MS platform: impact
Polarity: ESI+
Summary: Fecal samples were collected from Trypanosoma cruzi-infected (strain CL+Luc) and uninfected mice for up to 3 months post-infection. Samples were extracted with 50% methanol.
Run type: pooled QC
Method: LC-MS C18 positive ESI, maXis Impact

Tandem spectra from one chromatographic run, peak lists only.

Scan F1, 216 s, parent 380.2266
235.066 8
217.055 2
215.142 3
191.042 6
188.151 9
187.148 100
169.135 3
166.090 8
147.014 2
143.123 10
142.127 19
126.134 2
126.095 2
124.115 2
120.085 12
101.076 9
86.101 21
74.065 4

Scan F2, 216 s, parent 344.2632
298.077 2
272.976 4
245.193 2
235.068 3
233.159 3
232.012 2
231.173 5
229.157 20
205.047 9
191.038 3
187.150 5
185.169 20
185.119 100
183.152 4
164.019 7
163.136 3
142.126 3
137.098 2
132.108 3
130.090 4
121.068 3
120.085 7
107.054 3
98.065 3
87.102 3
86.101 35
72.087 7
70.072 11

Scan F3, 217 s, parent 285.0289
158.012 3
157.018 6
156.015 97
152.021 15
132.018 6
130.021 12
120.060 5
110.064 9
109.052 6
108.049 100
93.058 5
92.054 59

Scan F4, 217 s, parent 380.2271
267.141 9
236.068 4
235.065 13
221.133 4
217.053 6
215.143 10
201.128 9
197.133 7
191.041 8
188.152 9
187.148 100
173.026 5
169.137 7
166.091 13
152.063 4
147.121 5
147.012 6
143.122 11
142.126 25
133.105 5
130.090 10
121.106 5
121.087 5
120.085 32
110.075 13
101.075 16
86.102 44
74.065 8

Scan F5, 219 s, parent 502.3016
486.274 3
485.267 9
423.323 3
325.235 3
324.231 12
308.207 3
307.204 17
306.221 13
279.137 4
253.158 7
250.147 7
245.153 3
238.137 2
237.135 14
236.131 100
235.147 17
229.160 3
179.073 4
137.063 15
136.079 2
120.085 5
86.101 4
72.086 5

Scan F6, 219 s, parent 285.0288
157.019 4
156.015 100
152.021 7
130.020 10
120.059 4
110.066 13
109.053 6
108.049 92
93.060 4
92.054 74
65.044 3

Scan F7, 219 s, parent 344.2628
245.190 16
231.174 4
229.157 6
216.178 4
214.171 3
213.163 7
211.147 4
199.183 3
186.172 4
185.169 75
185.119 43
183.154 12
183.054 5
182.053 4
177.058 7
165.095 4
164.020 5
151.078 3
150.067 3
149.064 13
145.031 3
132.107 9
120.086 10
110.076 6
87.107 4
86.101 100
72.086 33
70.071 7

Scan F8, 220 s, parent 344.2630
285.135 4
245.190 21
239.129 13
213.164 8
186.170 6
185.169 48
185.119 90
185.086 5
183.152 5
165.095 7
163.137 6
159.119 4
149.064 15
147.082 5
145.106 5
144.104 4
137.100 6
137.063 8
133.106 5
132.106 10
130.090 6
120.086 9
110.074 14
95.091 14
87.105 10
86.101 100
85.034 8
72.086 31

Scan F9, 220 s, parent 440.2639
425.246 7
357.181 6
323.095 16
305.188 6
294.221 33
292.203 10
277.195 28
276.210 10
274.196 7
256.063 11
229.156 12
223.148 9
207.125 9
206.121 100
205.136 9
204.106 47
203.120 9
201.058 17
187.147 9
177.058 6
148.051 8
147.048 88
132.070 13
120.086 16
119.054 7
107.054 10
86.101 13
72.087 10

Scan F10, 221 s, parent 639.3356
621.314 14
585.294 14
555.282 15
488.241 11
470.229 29
440.219 22
359.186 21
341.173 30
332.192 10
331.190 39
323.164 47
314.182 12
313.179 52
297.148 12
296.171 12
295.168 55
293.153 32
279.137 33
269.154 12
265.157 34
264.147 12
263.142 100
251.142 12
236.117 15
218.106 18
215.144 11
120.085 25
116.075 36

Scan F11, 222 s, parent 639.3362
585.293 16
555.283 14
488.242 10
470.230 26
440.221 23
359.184 19
341.173 33
331.189 45
323.163 48
314.182 10
313.178 55
297.147 15
296.172 10
295.168 59
293.152 29
279.137 33
269.153 13
265.157 32
264.146 17
263.142 100
261.127 11
251.142 17
236.116 23
218.106 25
215.143 12
187.148 13
120.085 23
116.075 29

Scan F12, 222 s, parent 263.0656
236.068 10
235.066 47
219.096 7
217.055 18
215.043 8
209.049 12
191.040 100
189.025 44
182.109 16
179.002 15
173.030 30
171.015 16
165.025 28
152.986 8
150.973 29
147.015 66
144.999 11
142.960 9
134.978 33
132.962 48
129.004 38
126.989 7
118.984 9
116.967 38
100.973 20
90.953 7
88.972 11
86.958 12

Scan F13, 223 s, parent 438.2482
438.242 8
423.163 4
422.162 7
324.098 5
323.095 24
293.208 10
292.205 42
291.070 5
276.184 5
275.179 17
274.193 7
256.061 6
246.055 4
245.050 13
235.067 11
229.158 4
221.133 9
206.121 10
205.109 11
204.105 64
203.120 6
201.058 16
191.041 8
148.051 10
147.048 100
120.085 13
119.054 9
72.087 6

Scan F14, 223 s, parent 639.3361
585.292 16
555.283 12
470.230 24
440.220 22
359.184 23
349.200 12
341.173 33
331.189 44
323.163 50
314.181 12
313.178 63
297.148 16
296.172 14
295.168 68
293.153 33
279.137 32
269.153 15
265.157 39
264.145 18
263.142 100
251.142 20
236.116 25
218.106 27
215.143 12
200.096 13
187.148 13
120.085 23
116.075 37

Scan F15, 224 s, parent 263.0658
235.065 70
219.092 11
217.055 21
209.050 12
192.044 13
191.040 100
189.025 65
182.110 36
179.005 16
176.990 11
173.030 21
171.015 17
165.025 31
154.078 15
150.973 27
147.014 91
145.020 10
144.998 13
142.958 18
134.978 42
132.962 70
129.003 35
128.064 10
118.983 11
116.968 55
104.968 20
100.972 19
86.958 19

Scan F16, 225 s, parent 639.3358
585.294 14
555.283 13
470.230 22
440.220 18
377.195 16
359.184 21
349.200 23
341.173 30
331.189 43
323.163 43
313.178 56
297.147 16
296.171 11
295.168 58
293.152 33
279.137 31
269.153 15
265.157 33
264.145 17
263.142 100
251.142 20
236.116 45
218.105 25
215.143 11
200.096 14
187.147 13
120.085 25
116.075 33

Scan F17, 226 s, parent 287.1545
239.155 5
238.013 6
222.026 20
216.132 11
215.128 100
170.104 4
149.053 9
148.079 4
147.036 7
133.105 5
131.045 5
124.081 4
109.103 4
109.071 4
108.052 5
95.089 7
92.054 8

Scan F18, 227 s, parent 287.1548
237.101 11
219.094 11
216.133 19
215.130 100
175.074 8
171.018 18
167.065 12
149.052 19
145.105 15
131.088 9
123.050 11
121.105 8
110.074 10
108.050 9
105.073 8
103.062 8

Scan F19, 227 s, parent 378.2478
279.175 8
265.158 5
263.143 7
253.095 5
235.064 11
233.159 12
229.159 8
221.133 10
217.139 8
215.144 6
213.161 9
191.042 8
187.147 14
185.170 48
183.120 6
176.112 32
172.119 8
166.090 13
132.105 6
124.119 5
120.085 100
110.076 7
104.061 6
93.075 7
86.102 65
74.067 9
72.086 18
70.071 12

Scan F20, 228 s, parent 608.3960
440.220 16
397.248 12
347.185 18
329.173 22
319.189 36
311.164 14
301.180 28
293.152 40
283.168 28
266.157 11
265.159 45
264.143 9
263.143 100
249.125 23
244.134 10
221.133 10
215.144 13
206.107 70
188.099 9
187.148 9
177.114 14
170.085 9
136.080 13
133.092 19
120.084 29
116.075 36
89.065 25
86.102 19

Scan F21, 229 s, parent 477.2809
362.210 3
354.230 4
264.145 6
263.142 32
216.145 4
215.143 32
188.151 10
187.148 100
147.120 2
143.123 3
142.127 4
121.088 4
120.085 36
116.075 29
101.076 4
86.102 5

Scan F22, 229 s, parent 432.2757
392.178 11
378.166 18
328.190 15
280.103 10
279.102 56
274.123 17
273.126 27
260.202 17
251.106 16
249.162 11
216.126 12
215.106 25
201.129 12
187.111 26
173.133 12
170.065 10
159.096 45
147.116 29
143.051 13
136.080 100
130.091 14
130.070 10
129.106 13
123.122 9
120.086 12
110.077 17
86.102 68
84.086 13

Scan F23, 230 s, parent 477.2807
264.146 6
263.142 32
216.147 4
215.142 30
188.152 11
187.148 100
143.123 3
142.126 4
121.089 4
120.085 44
117.078 2
116.075 33
101.075 4
86.102 5

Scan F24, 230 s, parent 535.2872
533.263 10
420.220 4
274.156 5
273.148 35
264.147 10
263.142 66
254.157 4
253.159 20
246.155 16
245.153 100
243.175 9
227.143 5
225.163 29
200.141 4
159.095 6
136.079 5
133.072 5
132.070 63
130.091 9
130.075 4
121.087 7
120.085 45
117.077 4
116.075 50
112.080 7
110.076 5
86.102 16
86.065 6

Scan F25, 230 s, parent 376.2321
279.172 6
264.145 5
263.142 31
235.064 4
229.160 8
219.154 9
217.140 14
195.073 4
185.169 6
183.153 4
180.107 4
172.120 11
170.065 4
159.093 5
149.062 6
147.082 4
136.081 3
132.104 4
130.070 4
121.105 4
121.089 5
120.085 100
110.075 5
104.055 4
103.058 3
86.102 15
72.087 9
70.070 9

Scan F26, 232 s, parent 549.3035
434.231 6
414.242 3
288.165 5
287.164 35
269.152 4
268.177 3
267.173 11
264.145 11
263.142 48
260.174 10
259.169 69
257.188 3
241.157 5
240.179 5
239.178 32
233.169 3
215.144 3
213.162 3
166.055 4
147.089 9
146.085 100
144.106 6
133.973 3
120.085 22
116.075 31
115.964 3
100.080 12
86.101 8

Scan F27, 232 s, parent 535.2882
400.228 3
274.151 8
273.147 42
271.167 4
264.146 13
263.143 65
254.161 5
253.159 22
246.155 16
245.153 100
243.173 13
227.142 6
226.166 4
225.162 25
215.146 4
201.127 4
187.150 5
159.097 7
156.083 4
147.119 5
143.121 4
132.070 58
130.092 14
120.085 44
116.074 65
112.081 7
110.075 4
86.101 19

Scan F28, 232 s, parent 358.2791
316.932 2
295.072 3
258.946 3
245.189 17
239.066 2
227.182 3
216.141 3
204.069 3
200.190 6
199.185 31
161.098 3
158.937 3
156.941 3
149.139 3
136.081 2
133.108 6
132.107 5
130.089 10
126.093 3
120.085 11
116.074 4
112.083 3
110.075 3
109.106 2
103.058 4
96.049 3
87.103 5
86.101 100

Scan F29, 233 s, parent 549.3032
434.233 5
414.241 3
301.160 2
288.167 5
287.163 34
267.173 7
264.145 7
263.142 39
261.167 2
260.170 10
259.169 68
241.158 4
240.181 3
239.179 17
213.162 4
159.096 3
147.088 6
146.085 100
144.105 4
133.973 4
126.096 3
120.085 22
116.075 29
100.080 15
86.102 5

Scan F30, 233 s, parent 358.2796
261.046 5
245.189 21
227.177 12
201.185 5
201.091 5
200.186 5
199.185 48
187.153 9
161.102 5
151.081 5
149.099 5
147.122 6
137.063 6
136.080 5
133.109 5
132.106 10
131.052 6
130.069 8
126.025 8
120.086 15
119.092 5
109.108 8
105.074 5
103.058 6
96.051 7
87.108 6
86.102 100
72.088 5

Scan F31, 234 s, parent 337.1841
182.084 26
180.065 2
166.087 2
165.078 12
164.074 100
137.083 4
136.080 34
131.092 3
124.080 16
110.076 2
96.085 3

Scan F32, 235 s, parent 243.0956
217.083 7
216.080 65
201.087 2
200.085 11
199.072 9
198.070 75
197.088 3
190.101 6
173.094 10
172.091 100
171.077 3
170.075 25
157.070 4
145.080 15
130.070 11
118.070 4
103.059 5

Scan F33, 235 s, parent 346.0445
335.017 5
333.018 12
326.023 5
325.021 47
324.025 14
323.023 100
290.012 3
283.018 2
282.016 13
281.020 3
280.017 28
254.020 9
253.026 3
252.023 17
185.117 2
172.091 7
140.074 2

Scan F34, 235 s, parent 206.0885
147.067 11
146.064 100
132.049 11
129.056 3
128.054 30
118.070 4

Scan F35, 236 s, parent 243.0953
217.083 7
216.081 68
216.041 3
201.085 2
200.085 9
199.072 11
198.070 73
197.085 3
190.090 2
182.075 3
175.093 3
173.093 14
172.091 100
171.079 4
170.076 22
157.066 3
146.082 4
145.081 13
131.074 2
130.069 12
128.054 4
118.070 3
103.060 3
91.059 5
86.101 2

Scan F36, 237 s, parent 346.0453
333.014 8
325.022 39
324.025 14
323.024 100
299.099 5
285.117 5
282.015 14
280.019 22
273.135 7
267.104 5
267.077 7
263.082 8
254.021 7
253.026 11
252.021 19
239.112 5
225.094 48
197.012 5
188.076 6
185.118 14
173.132 5
172.088 8
145.105 7
137.065 5
121.068 6
120.085 6
107.092 5
86.102 9

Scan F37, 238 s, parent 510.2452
434.184 26
394.153 14
376.145 14
358.234 22
357.228 100
332.216 9
331.212 27
318.102 12
313.203 14
279.172 9
274.175 10
273.169 48
260.059 41
255.159 18
240.075 25
231.069 8
215.131 34
197.133 10
188.041 17
185.171 10
184.079 8
180.103 16
171.118 8
157.994 15
137.062 8
136.079 12
120.084 23
86.103 18

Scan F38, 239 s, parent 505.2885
503.234 3
480.171 3
357.226 3
296.120 5
249.125 5
240.072 5
239.081 16
238.077 100
229.155 5
201.130 5
198.050 4
197.130 3
180.109 3
180.037 23
166.057 12
159.097 5
152.042 9
148.010 4
136.082 4
136.045 4
132.086 3
130.070 4
126.025 4
120.086 11
110.076 4
108.015 15
86.101 7
70.071 5

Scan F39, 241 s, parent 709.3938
707.366 15
692.361 16
691.369 31
555.321 21
552.200 14
462.273 25
444.221 17
443.219 70
426.196 20
426.172 14
415.224 45
398.200 31
324.222 13
268.180 22
267.172 100
263.146 13
263.109 15
250.146 60
187.109 14
186.094 13
182.084 20
180.105 14
137.064 17
120.084 13
110.077 13
102.060 13
86.103 20
72.085 14

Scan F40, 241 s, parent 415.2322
415.227 8
301.157 4
268.176 9
267.173 55
258.163 4
251.150 15
250.147 90
238.165 7
237.164 63
221.140 14
220.136 100
219.154 3
187.089 4
179.074 13
171.118 7
159.095 15
149.064 13
143.122 10
138.067 12
137.064 83
132.105 3
130.072 3
127.091 9
120.084 4
108.056 3
107.054 41
86.101 11
72.086 14

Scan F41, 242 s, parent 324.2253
258.134 10
193.127 10
175.115 18
165.135 7
157.108 8
151.116 19
151.078 20
149.101 33
147.122 26
147.082 9
145.105 6
135.084 6
134.110 13
133.106 100
132.104 17
131.088 33
130.072 6
119.092 24
110.075 6
109.068 7
107.089 9
107.052 8
105.075 41
95.090 7
93.074 13
91.059 22
86.101 21
81.076 8

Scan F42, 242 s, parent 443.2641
296.208 9
295.205 41
279.184 5
278.177 21
277.195 10
207.124 15
206.121 100
180.101 2
171.153 3
149.064 7
137.066 4
136.079 4
130.127 25
120.086 5
110.079 2
107.054 16
86.102 8
84.087 3

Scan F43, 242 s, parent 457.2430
329.148 3
310.189 10
309.184 50
292.158 20
291.173 18
230.164 4
229.157 32
227.176 4
215.145 4
207.125 13
206.121 100
199.185 7
187.149 5
183.153 5
159.097 3
145.111 3
144.106 25
143.122 14
130.089 4
126.095 28
125.112 6
120.082 3
116.075 4
107.054 16
100.077 4
98.064 4
86.101 11
70.071 5

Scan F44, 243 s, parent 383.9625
362.938 3
360.940 5
342.929 2
326.947 3
318.947 9
317.954 2
316.949 16
256.947 4
205.027 4
204.034 11
203.031 100
177.015 8

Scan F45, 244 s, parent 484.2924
482.287 9
466.298 5
440.302 5
439.294 7
438.298 17
420.288 5
384.212 5
337.238 8
336.232 43
319.212 20
318.222 53
281.005 10
278.196 7
277.194 25
235.002 5
207.124 14
206.120 100
205.137 4
203.030 5
197.136 4
171.150 6
156.081 28
143.121 4
120.086 8
114.096 7
110.075 17
107.054 16
86.101 7

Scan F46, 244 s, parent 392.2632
390.180 6
377.284 26
359.273 24
342.247 13
339.109 6
326.957 6
281.005 22
271.174 8
253.162 7
250.148 8
243.176 11
241.958 6
237.000 17
236.005 25
235.002 100
233.170 7
203.032 11
201.094 6
199.184 13
177.017 6
175.079 9
151.079 7
147.085 8
145.069 6
137.064 18
120.085 21
109.105 6
86.101 21

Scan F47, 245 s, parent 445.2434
268.177 12
267.173 72
251.150 16
250.147 100
179.074 13
138.067 6
137.064 64
72.087 7

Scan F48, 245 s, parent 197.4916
193.976 34
177.015 43
171.984 93
168.942 43
164.017 37
162.978 90
154.077 56
113.967 40
108.963 34
90.953 54
72.944 100

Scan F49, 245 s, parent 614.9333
528.942 21
527.944 24
526.944 100
499.927 11
482.957 15
481.957 27
480.957 68
462.269 7
453.946 8
442.947 12
441.946 37
413.966 12
395.959 15
350.940 31
340.918 10
322.906 15
308.947 25
292.954 8
290.935 9
281.007 73
243.137 7
229.046 11
227.177 9
215.144 8
204.035 11
203.031 71
182.084 12
177.016 10

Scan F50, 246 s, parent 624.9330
623.032 17
622.030 100
558.018 4
540.006 10
477.991 4
475.992 2
362.938 10
361.943 3
360.940 20
344.928 2
342.930 5
328.945 2
326.945 3
318.948 12
317.952 3
316.950 19
281.008 5
218.107 2
204.034 2
203.031 25

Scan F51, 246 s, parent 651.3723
597.330 23
567.320 16
518.288 12
500.277 37
483.269 13
482.267 37
453.261 12
452.257 33
405.204 29
395.220 14
388.198 17
387.194 74
377.210 39
369.183 51
360.202 23
359.199 100
351.173 12
342.192 14
341.188 67
339.173 44
311.178 44
282.136 40
264.127 59
261.163 21
233.167 14
229.158 31
212.132 18
116.075 17
